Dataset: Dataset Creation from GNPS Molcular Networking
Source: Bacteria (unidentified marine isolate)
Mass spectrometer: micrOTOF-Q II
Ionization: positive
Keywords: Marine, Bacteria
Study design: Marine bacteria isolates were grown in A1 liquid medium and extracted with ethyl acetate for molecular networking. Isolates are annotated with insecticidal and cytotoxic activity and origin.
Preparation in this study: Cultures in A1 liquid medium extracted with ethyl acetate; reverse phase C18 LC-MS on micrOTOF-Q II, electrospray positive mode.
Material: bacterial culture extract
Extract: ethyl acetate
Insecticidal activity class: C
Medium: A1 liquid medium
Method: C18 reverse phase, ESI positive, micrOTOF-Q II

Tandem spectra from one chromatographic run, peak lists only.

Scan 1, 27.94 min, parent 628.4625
mz	429.2333	628.4630	430.2342	103.0367	411.3562	355.2822	412.3631	413.2315	383.2237	341.1727	393.3331	430.3761	611.4740	625.3851	431.2341	436.2233	626.3958	107.0851	415.2514	431.0085
rel. int.	100	84	23	20	13	8	7	6	5	5	5	5	5	4	4	3	3	3	3	3

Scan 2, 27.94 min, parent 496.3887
mz	479.4035	355.2814	103.0432	297.1575	283.1757	270.2377	311.2469	494.4721	480.3994	494.3713	447.3653	227.1976	307.2318	368.2314	130.0673	300.2606	343.2961	278.2160	409.3608	435.3509	170.0874	302.1893	280.1394	301.1536	332.2569	432.2729	475.3716	390.1832
rel. int.	100	89	81	80	60	49	47	36	31	23	20	18	18	17	16	16	16	16	16	16	15	15	15	15	15	14	14	14

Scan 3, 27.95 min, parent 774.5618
mz	774.5547	255.2328	757.5318	355.2802	758.5361	759.5453	377.2988	605.5376	256.2531	493.3691	311.2574	372.2477	291.2179	454.8080	344.1433	431.3355	105.0716	120.0801	285.2156	551.4354	507.6977	565.1465	625.4420	314.0438	760.4459	334.2929	371.2525	733.4749
rel. int.	100	33	29	23	20	7	6	6	5	4	4	3	3	3	3	3	3	3	3	3	3	3	3	3	3	3	3	3

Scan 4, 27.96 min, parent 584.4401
mz	385.2094	584.4445	103.0366	367.1967	386.2112	311.2594	371.2333	567.4358	582.4270	568.4341	339.1992	339.2765	387.1985	341.1973	569.4332	327.1991	283.1676	340.2026	581.4053	284.1739
rel. int.	100	36	16	10	10	10	9	8	7	6	6	6	5	5	5	4	4	4	4	3

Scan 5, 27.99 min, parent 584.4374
mz	385.2089	584.4431	103.0383	386.2098	339.2073	567.4435	311.2582	367.1906	356.2938	582.4496	283.1704	581.4266	323.1667	371.2338	568.4371	341.2054	312.2505
rel. int.	100	35	17	16	10	10	8	8	7	6	5	4	4	4	4	3	3

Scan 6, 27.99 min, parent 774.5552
mz	774.5609	255.2291	757.5411	605.5537	758.5332	678.4766	387.3379	423.3104	256.2400	356.2768	311.2593	131.0860	425.2988	310.1870	355.2904	109.0995	591.3431	677.4492	299.0388	369.1383	735.4807	287.2589	357.7737	485.2616	298.7379	351.2683	443.2802	267.0184
rel. int.	100	36	19	12	10	7	6	6	5	5	5	4	4	4	4	4	4	3	3	3	3	3	3	3	3	3	3	3

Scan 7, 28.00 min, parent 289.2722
mz	110.0588	95.0504	89.0622	112.0870	181.9443	129.9255
rel. int.	100	44	41	39	39	21

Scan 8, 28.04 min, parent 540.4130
mz	341.1811	103.0370	540.4146	342.1870	523.4197	538.5739	292.0559	295.1783	426.1136	537.5813	323.1755	331.2278	324.1650	327.2079	497.2876	538.3824	427.1289	133.0864	480.4271	524.4027	313.1862	104.0415	109.1000	329.2956
rel. int.	100	29	21	17	15	14	14	10	9	8	7	6	6	5	5	4	4	4	4	4	4	3	3	3

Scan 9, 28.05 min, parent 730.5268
mz	730.5317	255.2292	713.4980	714.5136	270.0268	728.4225	355.2854	256.2388	387.3139	388.3227	311.2562	538.5161	537.4789	727.4081	312.2563	457.3444	715.5579	728.2531	461.2159	669.4546	441.2734	439.3156	727.5933	353.2593	299.7035	95.0813	396.9214	423.2847
rel. int.	100	35	33	12	7	7	6	6	6	5	5	4	4	4	4	3	3	3	3	3	3	2	2	2	2	2	2	2

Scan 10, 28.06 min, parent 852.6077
mz	479.2927	355.2755	478.1585	583.3235	331.1947	506.4028	394.0913	712.3552	439.2384	720.3083	393.2165	574.2972	122.0941	763.3264	724.3839	339.2451	359.2120	440.2390	527.3793	248.2245	330.1717	343.2056	426.3254	429.1677	821.4338	408.3115	267.1832	519.2935
rel. int.	100	82	54	47	46	46	45	45	44	44	43	42	41	39	38	37	37	37	37	36	36	36	36	36	36	35	34	34

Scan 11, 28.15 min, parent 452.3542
mz	311.2526	435.3665	391.3191	419.3240	373.3075	450.3428	413.2474	103.0709	227.1990	359.2902	377.2172	145.0734	109.1071	101.0658	133.0863	377.3360	401.3032	148.1132	183.1743	147.1013	299.2578	387.3269	107.1330	292.0543	415.3237	313.2555	319.1156	409.4349
rel. int.	100	87	69	63	58	55	45	43	34	25	22	21	20	19	19	19	19	18	18	16	16	16	16	16	16	15	15	15

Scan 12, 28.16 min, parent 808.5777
mz	808.5747	657.4413	658.4661	792.5275	479.2656	333.2910	98.1095	97.0654	350.3232	751.5015	105.0667	423.3101	535.3807	247.2010	342.3484	369.1512	406.2924	383.2274	343.2098	794.7299	358.1519	128.1516	355.2695	657.6244	527.3060	376.3579	509.2673	630.4337
rel. int.	100	24	23	21	17	15	15	14	14	13	13	13	13	13	13	13	13	12	12	12	11	11	11	11	11	11	11	11

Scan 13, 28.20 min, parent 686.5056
mz	686.5073	255.2315	669.4747	670.4904	256.2334	355.2804	387.3244	671.4824	459.2644	311.2514	257.2361	333.2980	133.0834	327.1955	684.4434	463.2619	656.4354	626.4301	313.1803	117.0907	299.2541
rel. int.	100	67	44	19	16	12	8	6	3	3	3	3	3	3	3	2	2	2	2	2	2

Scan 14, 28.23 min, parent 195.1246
mz	105.0650	124.1566	135.0443	96.0410	98.0469	94.0208	149.9652	128.8436	106.0649	115.1290	123.8524
rel. int.	100	36	29	28	27	25	23	18	17	10	6

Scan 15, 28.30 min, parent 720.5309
mz	720.5241	355.2951	569.4049	703.4936	311.2534	717.4804	718.4673	293.1882	551.5094	309.1866	305.2473	529.3596	361.2704	356.2900	559.3685	710.9687	295.6948	387.2827	452.3550	407.3116	705.5054	375.2826	704.4464	312.3112	434.3036	485.3414	343.7911	291.2243
rel. int.	100	29	23	22	17	14	12	12	11	9	9	8	8	8	7	7	7	7	7	6	6	6	6	6	6	6	6	6

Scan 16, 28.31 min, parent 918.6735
mz	355.2792	423.3085	311.2550	431.9204	785.3586	459.3642	327.1682	137.0964	706.6034	414.3952	485.5173	785.5052	309.9772	400.0746	541.3081	423.1174	885.8954	311.3510	407.3293	633.2189	437.7932	285.1333	352.9067	356.2844	493.1094	533.2802	875.4192	781.6097
rel. int.	100	95	45	36	32	31	30	29	29	28	28	27	27	27	26	25	25	25	25	25	24	23	23	23	23	23	23	22

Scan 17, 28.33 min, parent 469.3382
mz	299.2624	467.3132	283.1687	416.3290	466.5676	433.3204	452.3614	285.1737	277.2061	336.2789	103.0532	104.0551	268.2058	421.3787	450.3359	98.9793	311.2524	337.2786	413.3470	437.3143	130.1671	278.2133	467.5344	300.2648	115.0907	270.0400	467.1266	109.0738
rel. int.	100	99	56	53	51	44	37	36	35	33	32	32	31	31	31	29	29	29	29	29	29	29	29	28	27	27	27	26

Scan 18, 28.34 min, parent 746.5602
mz	746.5620	355.2818	729.5424	311.2512	350.3268	356.2977	744.5533	547.3381	730.5347	325.2300	744.3728	324.0818	613.3472	309.1971	353.2388	333.2888	455.3098	412.2855	286.2078	441.2574	334.3148	401.2377	472.2717	317.1570	362.1107	399.2513	271.2574	300.1648
rel. int.	100	34	26	23	12	11	8	8	7	6	6	6	5	5	5	5	5	4	4	4	4	4	4	4	4	4	4	4

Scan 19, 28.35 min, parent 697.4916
mz	299.2573	311.2643	270.0356	355.2778	133.0890	509.4575	385.2500	356.2875	331.1989	514.3527	312.2500	325.2376	521.8212	296.6833	694.4191	688.9741	664.4498	695.5399	327.7633	295.2234	694.9497	146.1164	430.9254	117.0909	270.7065	523.4769	681.4951	97.0859
rel. int.	100	97	94	71	69	64	54	47	44	44	43	43	40	38	37	36	35	35	34	32	32	31	30	29	29	29	29	29

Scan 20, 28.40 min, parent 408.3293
mz	391.3397	408.3258	109.0992	103.0850	227.2008	406.3256	124.0723	322.2241	373.3187	95.0794	391.4792	299.0606	270.0308	392.3200	309.2250	333.3228	271.2308	291.2910	295.2120	364.1340	117.0472	228.1975	359.2653	373.1380	104.0880	96.0897	305.2599	105.0107
rel. int.	100	82	72	43	42	35	31	28	27	25	25	24	24	23	23	21	21	21	21	21	20	20	20	20	19	18	17	17

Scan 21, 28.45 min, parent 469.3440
mz	299.2580	467.3553	451.3833	467.5264	371.1379	301.2672	306.2278	283.1698	269.2196	133.1008	112.0836	324.1996	139.0519	261.1860	263.0251	353.2326	428.1937	114.1078	399.3142	422.4445	113.0452	131.0876	292.0464	95.0424	440.3423	341.2151	355.2938	363.2979
rel. int.	100	42	29	27	25	23	22	22	21	20	20	19	19	18	18	18	17	17	17	17	16	16	16	16	16	15	15	15

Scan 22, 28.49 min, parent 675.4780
mz	659.4700	525.3738	291.2291	543.3813	673.5133	675.4850	583.4111	355.2582	526.3774	313.2059	639.4057	667.4697	333.2178	317.2377	399.2267	389.2905	487.3079	305.2415	117.0752	371.2826	377.3107	603.3986	311.2498	317.7005	335.2484	504.4357	541.4318	288.1821
rel. int.	100	92	56	53	43	39	37	36	28	25	23	23	23	22	22	22	21	21	21	20	20	20	20	20	19	19	18	18

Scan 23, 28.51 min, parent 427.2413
mz	425.2141	391.3562	301.1405	315.1141	392.3680	365.1779	105.0657	316.1165	109.0975	333.2758	315.1976	366.1840	393.3798	425.0392	302.1603	373.3431	410.3463	327.1654	107.0413	110.0595	346.2335	312.0928	256.2101	390.2358	409.3682	411.2099	383.2379	409.2893
rel. int.	100	91	78	32	25	24	22	22	18	16	16	15	15	15	15	14	14	13	13	13	13	12	12	12	12	12	11	11

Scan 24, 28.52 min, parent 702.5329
mz	702.5367	685.5063	503.2926	700.6035	686.5007	311.2633	315.2948	427.2467	688.4819	429.2614	700.4088	115.0884	355.2762	687.4186	369.2120	389.2482	263.7078	329.2520	687.6093	283.1702	130.1494	343.2455	665.4113	312.2775	509.3898	599.3405	507.3020	356.2920
rel. int.	100	35	18	17	15	12	11	11	9	8	8	7	7	6	6	6	5	5	5	5	5	5	5	5	5	5	5	5

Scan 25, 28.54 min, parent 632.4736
mz	632.4709	615.4312	335.2579	557.3942	107.0859	291.2369	355.2221	311.2497	539.4164	616.4293	413.3669	123.1157	499.3442	121.0880	411.3598	395.3838	481.3119	618.5950	117.0876	560.3965	435.2605	262.1920	558.4202	617.4311	353.7540	116.0742	369.7245	443.0782
rel. int.	100	38	25	23	23	21	17	17	15	14	13	13	13	13	12	12	11	11	10	10	10	10	10	10	10	10	10	10

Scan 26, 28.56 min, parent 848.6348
mz	411.3731	490.8776	701.8608	322.7066	318.1237	635.5200	231.2055	461.2865	321.1552	438.8088	641.2828	649.3748	369.3587	503.2514	438.2909	520.1649	551.5072	289.1549	367.2245	457.4515	655.5708	741.6540	610.5278	117.0885	356.2920	805.3431	299.2505	415.3015
rel. int.	100	63	60	54	53	53	52	52	51	50	48	48	45	45	44	44	44	43	43	43	43	43	41	40	40	40	39	39

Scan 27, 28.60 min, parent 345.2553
mz	343.2286	156.1577	327.2156	327.0773	325.2826	327.2928	299.0973	109.1112	135.1123	91.0508	315.0707	286.3051	100.0737	289.1744	339.9075	342.2829	95.0819	314.0951	343.1319	307.2121	316.1985	107.0655
rel. int.	100	90	88	64	56	54	53	51	49	46	45	41	38	38	35	30	27	26	26	21	19	15

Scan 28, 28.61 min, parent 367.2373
mz	367.2381	297.1662	365.2049	341.0325	324.3213	320.2079	351.0372	351.2780	326.2216	348.2538	105.0761	320.8591	311.2494	347.1961	292.2360	365.3301	344.8425	365.0988	259.1045	352.1861
rel. int.	100	1	1	1	1	1	1	1	1	1	1	1	1	1	1	1	1	1	1	1

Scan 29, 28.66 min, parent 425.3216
mz	423.3067	291.2223	256.2243	105.0604	255.2292	391.3511
rel. int.	100	10	5	4	3	3

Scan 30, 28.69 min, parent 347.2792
mz	133.0826	151.0976	227.1866	345.3104	113.1290	107.0643	111.1169	331.2089	157.1583	105.0682	277.7486	156.8533	333.3221	275.0192	287.1709
rel. int.	100	31	23	21	19	19	18	18	17	16	8	6	6	5	5

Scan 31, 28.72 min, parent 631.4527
mz	413.3788	615.4412	414.3797	481.3542	355.2156	269.1689	399.2437	395.3696	335.2601	539.4057	431.3862	279.1656	396.3663	499.3570	616.4481	329.3076	291.2392	109.1010	311.2503	286.2753	415.3815	629.4882	557.4084	333.1888	317.7057	423.3045	105.0602	266.1758
rel. int.	100	49	47	28	24	19	18	17	16	15	14	14	14	13	13	11	11	11	10	10	10	9	9	9	9	9	8	8

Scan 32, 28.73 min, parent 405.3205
mz	255.2261	403.2959	405.3159	270.0264	336.3040	256.2458	367.2441	263.2442	301.0885	304.2915	316.2799	315.3069	97.0963	174.0631	365.2094	373.1429	271.1005	95.0464	301.2608	357.3472	147.0794	149.0774	387.4156	391.3454	392.0723	152.1205	349.1726	281.2229
rel. int.	100	71	51	39	29	24	21	20	20	20	20	20	19	19	19	19	18	18	18	18	17	17	17	16	16	15	15	14

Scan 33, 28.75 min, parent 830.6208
mz	830.6225	814.5969	423.3167	331.2463	424.2976	813.5887	483.3347	332.2435	110.0563	503.2943	374.2907	397.3773	815.5677	417.2288	413.2641	537.3220	308.7344	373.8405	677.5961	321.1404	395.2539	523.3557	429.3207	430.9027	235.2242	310.1871	338.2486	375.1056
rel. int.	100	14	11	10	9	8	7	7	7	6	6	6	6	6	5	5	5	5	5	5	5	5	5	5	5	5	5	5

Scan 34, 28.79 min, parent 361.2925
mz	255.2345	318.1415	296.2145	319.0802	194.8208	345.1556	256.2388	332.1441	301.1680	359.2857	340.2892	103.0469	263.0702	324.0728	359.7495	255.7639	254.0097	329.0407	116.0494
rel. int.	100	17	14	13	13	13	13	13	12	12	11	10	8	6	6	6	5	4	3

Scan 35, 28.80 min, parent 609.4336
mz	355.0686	356.0673	299.0599	357.0656	353.2461	329.3048	311.2604	607.4459	285.2779	397.2461	373.0811	591.3611	415.2590	285.0124	265.1693	465.2744	503.3119	133.0905	577.1339	330.3150	331.3040	419.0012	371.0935	441.9985	428.7940	417.0434	415.0441	573.3706
rel. int.	100	51	39	27	20	19	17	16	15	14	13	13	10	10	9	9	9	8	8	8	8	8	8	8	7	7	7	7

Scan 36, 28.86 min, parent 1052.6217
mz	1052.6249	1034.6140	710.4358	711.4217	1035.6274	670.4484	809.4202	1008.6459	729.4146	692.4503	1009.6425	616.3559	954.6049	688.4442	474.3239	1050.6610	584.3224	585.3885	441.2637	721.4796	324.1940	491.2474	437.3218	498.3407	286.0908	917.6771	423.2862	1030.6858
rel. int.	100	9	9	7	5	3	3	2	2	2	2	2	2	2	2	2	2	2	2	2	2	1	1	1	1	1	1	1

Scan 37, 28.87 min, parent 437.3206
mz	437.3229	421.3528	133.0833	422.3530	269.1404	435.3206	315.2850	377.3256	239.1452	324.0968	365.3192	186.0979	128.0369	110.1022	262.1306	383.3155	119.0836	295.1328	416.7314	261.1852	215.1370	275.2703	302.1167	323.2595	385.3067	283.7655	340.7953	240.1526
rel. int.	100	24	15	6	4	3	3	3	2	2	1	1	1	1	1	1	1	1	1	1	1	1	1	1	1	1	1	1

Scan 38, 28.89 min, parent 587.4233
mz	571.4197	355.2076	291.2225	285.2763	427.3001	437.3245	349.2658	311.2306	455.3341	495.3667	496.3604	309.1961	133.0827	397.2479	572.4230	293.1861	573.3736	459.2809	549.4124	292.2307	269.1805	438.3205	305.2508	315.1741	461.3805	331.2750	312.2007	331.1337
rel. int.	100	94	88	79	67	60	59	57	56	56	52	39	36	36	35	33	33	32	32	31	31	31	26	26	26	24	23	23

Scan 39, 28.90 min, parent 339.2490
mz	339.2513	285.1796	322.2843	275.1140	300.2901	305.2669	304.2592	271.0519	299.1592	303.2617	323.2542	286.2412	282.2936	321.2840	337.7391	98.9758
rel. int.	100	4	3	3	3	3	2	2	2	2	2	1	1	1	1	1

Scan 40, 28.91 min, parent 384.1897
mz	384.1857	365.3048	324.3315	121.1020	336.2104	349.2722	366.3123	332.3120	277.2034	264.9500	104.0569	289.2328	315.0431	335.0829	336.0453	129.0615	312.1562	358.9884	380.9634	91.0484	363.9871	272.0667	367.3014	382.2894	282.2049	364.3529	258.1512	305.7646
rel. int.	100	65	55	46	44	41	33	33	31	30	29	29	29	29	28	27	24	24	22	22	22	21	21	21	20	20	20	19

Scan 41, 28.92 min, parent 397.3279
mz	277.2123	110.0562	305.2349	378.3392	295.2315	284.2248	293.2120	380.3463	379.0936	121.0880	340.2892	283.2192	363.3274	373.9730	98.0886	309.2477	361.4025	277.3261	273.0213	278.2060	338.0989	381.2886	379.3349	295.3388	133.0787	259.1835	333.2246	114.0338
rel. int.	100	84	75	72	68	65	59	59	58	53	53	48	48	48	47	45	44	40	39	39	39	39	38	36	35	35	35	34

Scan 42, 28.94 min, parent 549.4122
mz	547.3159	117.0922	291.2140	407.2962	349.2533	540.4050	465.3466	523.3831	350.2623	437.2551	292.2376	426.3125	298.3540	115.0935	289.1877	435.3392	255.1638	483.3442	546.4859	105.0682	311.2612	309.2604	529.3792	363.3202	425.3197	269.0407	541.3941	353.2329
rel. int.	100	88	63	50	41	32	31	30	24	24	23	23	17	14	14	14	13	13	13	13	12	12	11	11	11	10	10	10

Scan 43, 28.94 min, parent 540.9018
mz	538.5870	353.3026	292.0587	426.1061	291.2212	117.0851	354.3088	327.1890	489.2913	523.4329	539.3434	527.4299	538.3903	527.2906	292.8732	478.3737	112.0823	451.3291	273.2285	503.3457	526.4539	311.1935	352.1062	325.2737	433.2630	505.3420	130.0669	465.3563
rel. int.	100	90	36	36	29	27	27	23	14	13	13	12	12	11	10	10	10	9	9	9	9	9	9	9	9	9	8	8

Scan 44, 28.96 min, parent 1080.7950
mz	1080.7864	117.0880	667.4338	945.3689	883.4800	1063.7849	397.3747	445.2168	981.1569	1075.5464	486.0629	812.4814	367.2596	441.1530	542.2010	697.4982	709.4941	904.3203	553.4890	887.5106	1062.5604	273.2170	439.2325	412.3745	460.3075	719.3177	948.6321	964.9662
rel. int.	100	8	4	4	3	3	3	2	2	2	2	2	2	2	2	2	2	2	2	2	2	2	2	2	2	2	2	2

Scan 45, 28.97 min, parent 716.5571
mz	716.5479	355.2770	703.4884	569.3909	517.3267	357.1453	714.5751	518.3286	270.0301	714.4666	627.4531	433.2941	469.2708	699.5411	661.4345	425.2267	316.1188	499.3189	140.0703	291.2383	121.0547	298.9204	335.2577	132.0627	297.1579	461.3193	644.3964	699.7229
rel. int.	100	31	30	20	17	13	13	13	10	10	10	9	9	9	8	8	8	8	7	7	7	7	7	7	7	7	7	7

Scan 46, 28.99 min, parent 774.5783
mz	774.5774	605.5422	562.3107	423.3063	273.2435	353.2071	561.3215	638.3759	105.0644	483.2937	449.3475	570.6627	129.0819	298.1845	491.3275	495.3976	291.2188	171.1759	588.3923	413.2849	549.2821	657.5387	338.7483	355.1851	411.3488	449.1808	467.3365	117.0953
rel. int.	100	27	17	13	13	12	12	10	10	9	9	9	9	8	8	8	8	8	8	8	8	8	7	7	7	7	7	7

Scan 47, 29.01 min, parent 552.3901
mz	550.6160	117.0906	549.3604	550.3965	349.2442	407.2904	292.2195	465.3380	537.4308	291.2157	483.3353	425.3276	266.2056	85.0557	101.0543	381.3409	178.1049	370.2213	333.1662	550.8104	119.1065	419.3318	519.3060	538.5508	113.0829	387.1447
rel. int.	100	63	33	26	25	24	18	16	16	12	12	12	10	10	10	9	9	9	9	8	8	8	8	8	8	8

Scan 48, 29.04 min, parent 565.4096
mz	562.5663	327.2000	298.3488	309.1873	353.2019	563.3843	391.3356	563.5842	397.2364	312.3243	133.0797	285.2895	299.0980	424.3314	548.3378	282.2830	547.3190	503.2842	399.2594	451.2998	328.7499	328.2062	329.2999	530.3115	357.1495	384.7579	339.1505	484.3707
rel. int.	100	90	81	69	68	58	57	55	53	50	47	45	44	42	39	38	37	35	33	33	31	29	28	28	28	28	27	27

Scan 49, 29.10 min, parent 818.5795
mz	818.5725	605.3143	606.3466	103.0426	607.3248	469.3390	433.3793	104.0427	308.2123	330.2473	485.3012	326.0353	365.2358	378.0869	463.0531	96.0392	295.1769	487.2570	515.3715	548.3268	343.2490	347.2446	552.4796	379.9143	271.0222	329.0027	429.3255	499.2277
rel. int.	100	40	34	32	21	17	14	13	13	13	12	12	12	12	12	11	11	11	11	11	11	11	11	11	10	10	10	10

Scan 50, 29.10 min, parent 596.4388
mz	594.3925	593.3940	580.3373	303.2289	579.4216	578.3359	297.2598	577.2683	385.1868	508.2917	311.2531	594.6066	267.1726	511.3209	464.2881	131.1031	339.1771	371.2457	583.4456	171.1337	413.3588	406.3201	449.2804	459.2773	543.4775	114.0533	477.2565	576.4461
rel. int.	100	91	35	24	22	20	20	19	19	18	17	17	16	16	16	14	14	14	13	13	13	13	12	12	12	12	12	12

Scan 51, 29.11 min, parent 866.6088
mz	307.2583	423.3069	171.0821	401.3340	687.3043	109.0680	355.2642	101.0540	299.3596	289.1511	581.0612	107.0839	468.3407	658.5437	466.2809	591.5665	135.0705	269.1880	270.0189	317.1259	410.0447	414.1595	499.2351	519.2451	832.5593	325.2293	377.2957	733.5109
rel. int.	100	87	57	51	51	49	49	48	48	47	47	45	45	44	43	43	42	42	42	42	42	41	41	41	41	40	38	38
